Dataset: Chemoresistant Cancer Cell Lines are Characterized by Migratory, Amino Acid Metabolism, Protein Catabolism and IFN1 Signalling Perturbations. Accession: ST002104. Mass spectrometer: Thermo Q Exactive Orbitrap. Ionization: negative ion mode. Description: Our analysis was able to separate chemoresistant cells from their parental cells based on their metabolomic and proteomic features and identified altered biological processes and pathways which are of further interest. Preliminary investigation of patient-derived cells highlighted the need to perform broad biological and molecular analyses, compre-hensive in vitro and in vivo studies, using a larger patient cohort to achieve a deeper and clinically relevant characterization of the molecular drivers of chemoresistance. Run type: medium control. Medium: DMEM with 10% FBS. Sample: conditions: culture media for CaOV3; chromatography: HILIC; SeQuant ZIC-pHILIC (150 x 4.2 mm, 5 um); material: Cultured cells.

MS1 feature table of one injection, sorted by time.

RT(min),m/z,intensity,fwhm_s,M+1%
27.00,199.8495,4.0e5,5,-
27.00,494.5913,3.8e5,6,-
27.00,381.6989,3.7e5,6,-
27.00,484.8786,3.4e5,5,-
27.00,407.6563,3.3e5,6,-
27.00,173.9571,3.2e5,9,-
27.00,235.9531,3.1e5,5,-
27.00,139.0068,2.7e5,9,-
27.00,474.6278,2.6e5,6,-
27.00,387.6932,2.4e5,6,-
27.00,472.6300,2.3e5,5,-
27.00,496.5891,2.2e5,5,-
27.00,201.8472,1.8e5,5,-
27.00,194.9393,1.8e5,5,-
27.00,209.9339,1.7e5,5,-
27.00,288.9084,1.7e5,5,-
27.02,405.6585,1.0e6,6,-
27.02,171.1387,8.6e5,8,-
27.02,227.7931,7.6e5,7,-
27.02,98.0245,4.9e5,10,-
27.02,157.1230,4.5e5,18,13
27.02,490.5954,4.3e5,6,-
27.02,173.8295,3.8e5,7,-
27.02,318.7234,3.5e5,7,-
27.02,111.0198,2.6e5,9,-
27.02,488.5975,2.2e5,6,-
27.02,294.1790,2.2e5,11,-
27.02,100.0038,2.0e5,5,-
27.04,171.8311,1.4e6,6,-
27.04,307.7607,7.1e5,7,-
27.04,194.8552,3.6e5,5,-
27.04,414.8751,3.5e5,6,30
27.04,99.0197,2.9e5,9,-
27.04,121.0405,2.9e5,217,-
27.04,137.0353,1.9e5,10,-
27.04,152.0462,1.8e5,10,-
27.05,392.6973,1.5e6,7,5
27.05,390.6991,7.5e5,7,-
27.05,396.6932,5.5e5,7,-
27.05,113.0354,4.4e5,7,-
27.05,348.9114,4.3e5,4,-
27.05,121.0293,3.8e5,18,-
27.05,196.8527,3.8e5,6,-
27.05,101.0241,3.3e5,36,-
27.05,330.9007,2.6e5,6,-
27.05,107.0248,2.5e5,7,-
27.05,108.0201,2.1e5,7,-
27.05,426.8883,1.7e5,6,-
27.07,336.8979,1.0e6,7,25
27.07,252.9238,6.8e5,5,-
27.07,185.1543,6.3e5,7,11
27.07,136.0514,5.7e5,9,-
27.07,483.6280,5.2e5,6,-
27.07,481.6296,4.6e5,7,-
27.07,125.0353,3.0e5,8,-
27.07,485.6255,2.9e5,6,-
27.07,234.9130,2.8e5,6,-
27.07,335.9013,2.8e5,6,-
27.07,140.0462,2.3e5,6,-
27.07,241.1804,2.1e5,21,-
27.07,294.1342,2.0e5,7,-
27.07,572.5603,1.9e5,8,-
27.07,180.0333,1.9e5,7,-
27.07,149.0605,1.8e5,8,-
27.07,170.1309,1.8e5,6,-
27.07,277.1440,1.7e5,7,-
27.08,95.9799,1.7e6,7,-
27.08,174.9466,1.6e6,6,-
27.08,328.9244,1.6e6,6,17
27.08,406.9013,1.5e6,6,19
27.08,276.9312,1.2e6,6,-
27.08,96.9771,1.2e6,7,-
27.08,258.9205,8.4e5,6,-
27.08,132.9291,7.8e5,33,-
27.08,109.0405,5.7e5,10,-
27.08,255.1966,3.4e5,36,-
27.08,275.9347,3.3e5,6,-
27.08,122.0358,3.0e5,8,-
27.08,257.9243,2.5e5,5,-
27.08,372.9135,2.0e5,6,23
27.08,197.9576,2.0e5,8,-
27.08,114.9449,1.9e5,11,-
27.08,277.9312,1.7e5,5,-
27.08,177.1388,1.7e5,6,-
27.10,130.9309,1.8e6,44,-
27.10,198.9542,6.1e5,8,-
27.10,138.9873,4.9e5,6,-
27.10,408.8909,4.7e5,4,-
27.10,155.9967,4.2e5,6,-
27.10,356.8972,3.3e5,6,-
27.10,104.9278,3.2e5,17,-
27.10,288.0568,2.4e5,6,-
27.10,232.9366,2.3e5,6,-
27.10,251.9468,2.2e5,8,-
27.10,115.0509,2.2e5,8,-
27.10,138.9702,2.1e5,8,-
27.10,148.0513,2.0e5,12,-
27.10,254.9127,1.9e5,5,-
27.10,200.9429,1.8e5,8,-
27.11,250.9472,1.7e6,9,-
27.11,154.9595,4.5e5,12,-
27.11,104.9998,3.6e5,23,-
27.11,278.9195,2.7e5,6,-
27.11,148.9177,2.6e5,11,-
27.13,172.9699,1.8e6,13,-
27.13,308.0568,9.4e5,14,13
27.13,106.0408,5.5e5,13,-
27.13,152.5343,3.7e5,11,-
27.13,176.9357,2.5e5,14,-
27.13,122.0263,1.9e5,17,-
27.14,194.9460,5.8e5,9,-
27.14,234.9256,2.1e5,7,-
27.14,312.9036,1.9e5,8,-
27.16,123.9461,3.8e5,5,-
27.17,120.9720,6.9e5,26,-
27.17,366.9893,2.6e5,19,-
27.17,171.1023,2.4e5,52,-
27.17,197.9995,1.8e5,9,-
27.19,191.0194,1.5e6,16,-
27.19,197.0006,3.4e5,11,-
27.20,156.9484,4.6e5,13,-
27.20,315.2535,2.2e5,22,-
27.22,230.1544,3.0e5,14,-
27.22,298.1892,2.1e5,25,-
27.22,285.2701,1.9e5,7,-
27.22,148.9522,1.8e5,20,-
27.23,138.9825,2.3e5,27,-
27.23,154.9719,2.0e5,15,-
27.25,266.1507,6.0e5,32,-
27.25,776.4747,4.7e5,25,-
27.25,381.2284,3.1e5,28,-
27.25,115.9331,2.3e5,20,-
27.25,207.0117,2.2e5,6,-
27.25,271.0953,2.2e5,34,-
27.25,398.2285,2.0e5,7,-
27.25,368.9881,1.9e5,14,-
27.26,549.3049,1.5e6,28,-
27.26,269.2118,8.2e5,27,-
27.26,137.0241,6.9e5,13,-
27.26,220.1463,6.8e5,36,-
27.26,516.3330,6.7e5,24,-
27.26,91.0398,2.6e5,32,-
27.26,391.2958,1.7e5,10,-
27.28,738.5117,6.9e5,29,-
27.28,387.7279,3.9e5,25,-
27.28,154.0870,2.5e5,41,-
27.28,476.6608,2.1e5,25,-
27.28,563.5945,2.0e5,22,-
27.29,383.7315,1.6e6,25,8
27.29,288.1557,1.4e6,15,15
27.29,381.7336,1.0e6,25,-
27.29,298.7957,3.7e5,21,-
27.29,276.1964,3.7e5,30,-
27.29,239.0668,2.9e5,27,-
27.29,277.1807,2.2e5,9,-
27.31,233.1541,2.9e5,12,-
27.31,210.1496,1.9e5,15,-
27.32,243.1960,3.5e5,38,-
27.32,87.0085,2.2e5,42,-
27.32,442.2552,1.9e5,5,-
27.32,225.1966,1.8e5,5,-
27.34,236.1734,3.9e5,16,-
27.34,473.3099,3.1e5,36,-
27.34,236.1264,2.7e5,23,-
27.34,213.1603,2.5e5,21,-
27.34,258.2066,2.3e5,19,-
27.34,535.3088,2.1e5,7,-
27.36,189.1312,1.2e6,25,-
27.36,495.3222,2.9e5,28,-
27.36,257.2117,2.6e5,26,-
27.36,295.8018,2.5e5,17,-
27.36,271.1660,2.2e5,20,-
27.36,451.3926,2.2e5,8,-
27.36,573.3060,2.1e5,18,-
27.37,286.2381,1.1e6,28,27
27.37,271.2276,7.4e5,30,31
27.37,253.2168,5.7e5,34,-
27.37,267.2324,5.4e5,33,-
27.37,618.3894,3.7e5,35,41
27.37,488.8759,3.4e5,27,-
27.37,311.2586,2.7e5,25,-
27.37,314.2696,2.6e5,27,-
27.37,470.6660,2.6e5,33,-
27.37,799.4741,2.2e5,30,-
27.39,182.0092,1.1e6,16,-
27.39,144.0483,4.6e5,30,-
27.39,474.6622,4.1e5,34,-
27.39,329.2875,3.7e5,29,-
27.39,138.0194,3.7e5,25,-
27.39,230.1755,3.0e5,23,-
27.39,325.1837,2.7e5,26,-
27.40,213.1856,1.8e6,32,16
27.40,221.1544,1.3e6,29,19
27.40,286.1767,1.1e6,26,-
27.40,775.4724,1.1e6,27,-
27.40,337.2047,2.7e5,30,-
27.40,889.5859,2.5e5,19,-
27.40,207.0117,2.3e5,19,-
27.42,269.2481,1.7e6,33,25
27.42,512.3439,1.3e6,27,-
27.42,160.0764,6.2e5,20,-
27.42,647.3956,3.4e5,7,-
27.42,966.6648,3.2e5,34,-
27.42,391.2954,2.8e5,10,-
27.42,323.1370,2.7e5,10,-
27.42,179.0709,2.6e5,13,-
27.42,298.2462,2.2e5,21,-
27.42,285.2430,1.8e5,35,-
27.43,237.1240,1.4e6,35,15
27.43,281.2481,9.2e5,35,-
27.43,490.8734,5.9e5,28,-
27.43,472.6642,5.3e5,31,-
27.43,492.8699,4.9e5,26,-
27.43,212.0747,4.8e5,13,-
27.43,550.3084,4.5e5,24,-
27.43,662.4151,4.4e5,12,-
27.43,191.1104,2.8e5,26,-
27.43,215.8368,2.4e5,19,-
27.43,307.0800,2.0e5,9,-
27.45,284.2672,1.7e6,34,-
27.45,235.1210,1.3e6,27,-
27.45,292.1913,1.1e6,25,19
27.45,287.1609,7.1e5,30,-
27.45,251.1645,2.8e5,25,-
27.45,763.5060,2.4e5,23,-
27.45,328.1545,2.1e5,15,-
27.45,135.9448,1.7e5,24,-
27.46,451.3031,5.2e5,15,-
27.46,133.0656,4.3e5,15,-
27.46,145.1231,3.7e5,23,-
27.46,367.9952,2.9e5,30,-
27.46,207.1497,2.6e5,32,-
27.46,225.1787,2.3e5,30,-
27.46,159.0843,2.1e5,11,-
27.48,717.4829,1.4e6,35,-
27.48,91.0219,4.3e5,33,-
27.48,225.1374,3.5e5,29,-
27.48,297.1524,2.5e5,35,-
27.48,494.8670,2.2e5,29,-
27.48,220.1348,2.1e5,18,-
27.48,118.0088,2.1e5,25,-
27.48,591.3434,1.9e5,10,-
27.48,220.1700,1.9e5,10,-
27.49,151.0397,8.4e5,19,-
27.49,713.4722,4.3e5,27,-
27.49,263.1340,3.8e5,19,-
27.49,513.4076,3.2e5,32,-
27.49,354.2029,3.1e5,17,-
27.49,719.4858,3.0e5,23,-
27.49,715.4708,1.8e5,19,-
27.51,239.2012,3.6e5,19,-
27.51,482.3289,1.9e5,33,-
27.52,229.2074,6.2e5,32,-
27.52,295.2636,3.5e5,19,-
27.52,282.2514,2.1e5,37,-
27.54,261.1369,9.0e5,21,-
27.54,257.2388,6.7e5,35,-
27.54,761.5120,6.4e5,22,49
27.54,718.4853,6.1e5,34,-
27.54,513.2487,3.4e5,32,-
27.54,451.2628,2.9e5,12,-
27.54,454.3365,2.6e5,21,-
27.54,218.8278,2.6e5,16,-
27.54,205.1595,2.5e5,28,-
27.54,117.0191,1.8e5,9,-
27.55,397.2254,1.1e6,34,-
27.55,297.2430,8.9e5,32,-
27.55,299.2586,5.4e5,27,-
27.55,805.5340,5.0e5,29,59
27.55,485.2776,3.7e5,34,-
27.55,238.1080,3.0e5,46,-
27.55,307.7608,2.8e5,22,-
27.55,529.3051,2.1e5,27,-
27.57,353.1994,1.9e6,35,-
27.57,742.5052,7.7e5,32,-
27.57,279.2323,5.5e5,21,-
27.57,250.1444,5.4e5,31,-
27.57,888.5820,4.4e5,26,-
27.57,283.2282,4.2e5,30,-
27.57,185.1053,4.1e5,31,-
27.57,965.6617,3.9e5,27,-
27.57,849.5594,3.2e5,22,45
27.57,177.0918,1.9e5,18,-
27.58,221.8616,1.2e6,28,-
27.58,371.2178,3.1e5,67,-
27.58,267.1429,2.5e5,20,-
27.60,441.2514,6.9e5,35,23
27.60,308.7960,4.2e5,16,-
27.60,285.2702,2.6e5,12,-
27.61,311.1682,4.9e5,35,-
27.61,396.6931,2.0e5,15,-
27.61,397.7284,1.9e5,8,-
27.61,153.0374,1.8e5,15,-
27.61,401.7237,1.7e5,15,-
27.63,219.8635,1.2e6,30,-
27.63,310.7942,6.0e5,18,-
27.63,287.7971,5.1e5,40,-
27.64,232.0434,5.2e5,15,-
27.64,399.7266,2.2e5,16,-
27.64,135.0449,1.8e5,13,-
27.66,513.8297,3.9e5,34,-
27.66,223.8598,2.8e5,32,-
27.66,390.6994,2.2e5,25,-
27.66,115.0762,1.9e5,17,-
27.67,285.7989,1.2e6,41,-
27.67,376.7293,4.2e5,16,-
27.67,374.7314,3.6e5,30,-
27.67,535.3095,2.3e5,23,-
27.67,465.6618,2.1e5,11,-
27.67,483.6273,2.0e5,15,-
27.69,157.0503,2.2e5,45,-
27.69,463.6636,2.1e5,15,-
27.70,283.8007,8.5e5,38,-
27.70,312.7926,2.7e5,21,-
27.70,481.6288,1.8e5,17,-
27.72,372.7331,2.0e5,32,-
27.73,585.2031,6.3e5,13,27
27.73,589.1979,2.5e5,12,-
27.79,96.9353,9.0e5,6,-
27.84,405.6587,4.8e5,28,-
27.84,238.7560,3.6e5,13,-
27.86,236.7585,1.8e6,15,-
27.86,96.9353,1.7e6,4,-
27.86,401.6627,8.8e5,27,-
27.86,98.9335,7.7e5,7,-
27.86,138.8598,3.5e5,17,-
27.86,492.5939,2.9e5,27,-
27.86,591.3422,2.1e5,25,-
27.90,330.6618,4.5e5,15,-
27.90,334.6570,3.9e5,14,-
27.90,328.6642,2.4e5,12,-
27.92,494.5911,1.9e5,23,-
27.93,106.0408,3.9e5,6,-
27.95,472.6294,1.7e6,23,-
27.95,403.6605,9.7e5,29,-
27.95,332.6592,5.8e5,13,-
27.95,563.5595,4.3e5,25,-
27.95,399.6652,3.9e5,29,-
27.95,561.5617,3.2e5,28,-
27.95,490.5954,2.2e5,28,-
27.95,530.4531,2.1e5,9,-
27.98,139.9174,2.4e5,13,-
28.01,212.7998,1.7e6,26,-
28.01,474.6273,1.5e6,25,7
28.01,216.7950,1.4e6,28,-
28.01,218.7928,4.7e5,21,-
28.01,478.6234,3.4e5,21,-
28.01,565.5578,3.3e5,17,-
28.01,392.7244,3.3e5,40,-
28.01,312.6964,2.4e5,12,-
28.02,481.6575,1.8e5,34,-
28.02,314.6937,1.7e5,17,-
28.05,390.7261,5.5e5,44,-
28.07,479.6589,1.9e5,27,-
28.09,470.6313,5.3e5,26,-
28.09,388.7279,3.1e5,40,-
28.12,310.7326,1.9e6,38,-
28.12,389.6909,5.8e5,30,-
28.13,89.0242,1.9e6,3,-
28.13,384.6993,2.9e5,29,-
28.15,259.7822,2.0e5,19,-
28.16,294.7297,2.5e5,22,-
28.22,369.9444,2.2e5,8,-
28.24,174.9248,2.4e5,24,-
28.28,170.9965,1.7e5,18,-
28.34,296.7278,1.9e5,45,-
28.36,93.0342,1.8e5,16,-
28.38,190.0044,2.1e5,36,-
28.42,121.9306,7.2e5,92,-
28.42,207.8499,1.8e5,5,-
28.45,104.9516,2.2e5,37,-
28.47,205.8640,3.7e5,6,-
28.47,205.8054,2.9e5,19,-
28.47,203.8658,2.9e5,4,-
28.47,203.8080,2.6e5,5,-
28.48,204.8477,2.6e5,88,-
28.48,168.8649,2.1e5,24,-
28.50,213.8629,2.3e5,59,-
28.51,299.7629,2.0e5,18,-
28.54,150.0014,2.2e5,13,-
28.65,203.8018,2.4e5,4,-
28.73,290.0125,4.5e5,101,-
28.74,292.0105,2.7e5,75,-
28.74,202.8501,2.3e5,25,-
28.76,187.8485,2.7e5,60,-
28.77,552.5516,2.5e5,24,-
28.79,319.7853,2.9e5,29,-
28.82,139.9172,5.1e5,4,-
28.82,203.8080,2.4e5,11,-
28.82,177.8578,1.7e5,15,-
28.82,231.8291,1.7e5,23,-
28.83,400.6517,7.4e5,79,-
28.83,171.8711,3.8e5,34,-
28.85,322.7179,3.1e5,67,-
28.85,185.8849,2.8e5,52,-
28.85,131.0346,1.9e5,82,-
28.86,186.8714,5.1e5,69,-
28.86,95.9513,3.0e5,40,-
28.86,97.9495,1.9e5,34,-
28.88,398.6543,4.7e5,81,-
